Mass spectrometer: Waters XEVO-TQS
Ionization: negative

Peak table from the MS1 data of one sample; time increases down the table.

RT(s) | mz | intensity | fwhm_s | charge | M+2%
57 | 172.809 | 9.1e5 | 27 | - | -
57 | 273.150 | 8.5e5 | 35 | - | -
57 | 190.675 | 8.2e5 | 29 | - | -
57 | 196.566 | 7.5e5 | 16 | - | -
57 | 296.713 | 6.9e5 | 24 | - | -
59 | 62.339 | 1.1e6 | 16 | - | -
59 | 283.139 | 1.0e6 | 41 | - | -
59 | 146.425 | 1.0e6 | 16 | - | -
61 | 61.699 | 2.6e6 | 10 | - | -
61 | 325.271 | 2.5e6 | 10 | - | -
61 | 195.349 | 1.4e6 | 98 | - | -
61 | 195.862 | 1.2e6 | 29 | - | -
61 | 116.455 | 1.2e6 | 57 | - | -
61 | 60.994 | 1.1e6 | 29 | - | -
63 | 311.056 | 2.2e6 | 14 | - | -
63 | 60.930 | 1.7e6 | 18 | - | -
63 | 172.552 | 6.5e5 | 16 | - | -
65 | 272.894 | 1.4e6 | 27 | - | -
67 | 194.709 | 4.0e6 | 35 | - | -
67 | 194.965 | 3.6e6 | 69 | - | -
67 | 195.734 | 1.5e6 | 18 | - | -
67 | 254.965 | 1.1e6 | 29 | - | -
67 | 196.118 | 1.1e6 | 49 | - | -
67 | 297.290 | 8.1e5 | 20 | - | -
69 | 324.951 | 2.4e6 | 16 | - | -
69 | 283.267 | 8.4e5 | 31 | - | -
69 | 190.931 | 7.5e5 | 24 | - | -
71 | 195.157 | 4.1e6 | 18 | - | -
71 | 96.858 | 1.3e6 | 24 | - | -
73 | 219.106 | 1.3e6 | 18 | - | -
73 | 339.549 | 1.3e6 | 16 | - | -
73 | 324.695 | 1.2e6 | 59 | - | -
73 | 218.914 | 8.0e5 | 24 | - | -
75 | 147.130 | 2.5e6 | 20 | - | -
75 | 60.610 | 7.6e5 | 24 | - | -
77 | 194.837 | 3.9e6 | 86 | - | -
77 | 325.655 | 1.0e6 | 27 | - | -
80 | 117.031 | 1.7e6 | 16 | - | -
80 | 229.672 | 1.3e6 | 33 | - | -
80 | 116.519 | 1.2e6 | 33 | - | -
